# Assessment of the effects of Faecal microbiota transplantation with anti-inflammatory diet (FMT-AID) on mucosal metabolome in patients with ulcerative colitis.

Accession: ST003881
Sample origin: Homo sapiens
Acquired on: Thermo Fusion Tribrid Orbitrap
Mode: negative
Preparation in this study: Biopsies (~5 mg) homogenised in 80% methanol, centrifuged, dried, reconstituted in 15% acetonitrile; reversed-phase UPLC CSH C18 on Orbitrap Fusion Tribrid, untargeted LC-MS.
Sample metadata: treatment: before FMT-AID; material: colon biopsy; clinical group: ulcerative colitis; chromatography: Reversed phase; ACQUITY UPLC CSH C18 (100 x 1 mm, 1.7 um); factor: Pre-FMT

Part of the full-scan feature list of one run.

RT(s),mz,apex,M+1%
48,217.0165,1.0e5,-
49,230.0074,2.5e5,-
49,142.9909,2.4e5,-
49,149.0455,2.3e5,-
49,285.0193,2.2e5,-
49,161.0627,2.0e5,-
49,701.1936,2.0e5,-
49,258.0755,1.9e5,-
49,197.0394,1.8e5,-
49,392.0610,1.8e5,-
49,140.9765,1.7e5,-
49,185.0223,1.7e5,-
49,359.1692,1.5e5,-
49,400.0423,1.5e5,-
49,551.1480,1.2e5,-
49,223.0462,1.1e5,-
49,369.0441,9.7e4,-
49,320.1107,8.5e4,-
49,290.0111,8.0e4,-
49,272.0658,7.4e4,-
49,205.0357,6.0e4,-
49,269.0549,4.6e4,-
49,207.0683,4.3e4,-
51,193.0356,2.3e5,-
51,699.1179,2.0e5,-
51,372.0822,2.0e5,-
51,301.0449,1.5e5,-
51,105.0193,1.3e5,-
51,537.0640,1.3e5,-
51,395.1461,1.2e5,-
51,685.1125,1.1e5,-
51,466.0372,1.0e5,-
51,394.9560,9.1e4,-
51,545.2702,8.3e4,-
51,171.0775,6.6e4,-
53,336.0629,2.0e5,-
53,195.8061,1.6e5,-
53,420.0224,1.4e5,-
53,303.0495,8.8e4,-
53,387.0548,8.2e4,-
53,170.9022,7.4e4,-
53,534.1356,7.2e4,-
53,332.9558,6.7e4,-
53,145.0143,6.1e4,-
53,586.0476,5.6e4,-
53,582.0755,4.2e4,-
53,239.0347,3.9e4,-
53,316.0446,3.8e4,-
53,310.9794,3.8e4,-
55,365.0497,2.1e5,-
55,419.0690,1.8e5,-
55,344.0762,1.6e5,-
55,527.1032,1.5e5,-
55,245.0073,1.4e5,-
55,304.0346,1.4e5,-
55,364.9860,1.3e5,-
55,462.9632,1.1e5,-
55,342.0717,1.0e5,-
55,258.0390,1.0e5,-
55,319.0443,1.0e5,-
55,85.0294,9.6e4,-
55,413.0340,9.4e4,-
55,221.8519,9.3e4,-
55,492.9334,9.3e4,-
55,259.0120,9.2e4,-
55,232.9026,9.2e4,-
55,402.0119,8.1e4,-
55,272.0545,7.9e4,-
55,330.8801,6.8e4,-
55,500.1270,6.5e4,-
55,459.1003,6.2e4,-
55,227.0030,6.0e4,-
55,428.8574,5.4e4,-
55,315.8854,5.0e4,-
55,439.0505,4.9e4,-
55,296.9831,4.1e4,-
55,336.8882,3.9e4,-
55,248.9788,3.5e4,-
55,317.8822,3.3e4,-
55,399.0222,3.1e4,-
57,99.0087,2.8e5,-
57,208.9860,2.4e5,-
57,111.0088,2.2e5,-
57,574.9367,2.2e5,-
57,198.9178,1.7e5,-
57,304.1157,1.4e5,-
57,639.0129,1.2e5,-
57,504.0540,9.5e4,-
57,361.0186,9.4e4,-
57,427.0547,8.9e4,-
57,210.9831,6.9e4,-
57,421.0397,6.8e4,-
57,285.0863,6.7e4,-
57,152.0023,6.6e4,-
57,112.9880,6.2e4,-
57,346.0734,5.6e4,-
57,220.9432,5.3e4,-
57,496.8644,4.3e4,-
57,254.0162,4.3e4,-
57,499.0727,3.0e4,-
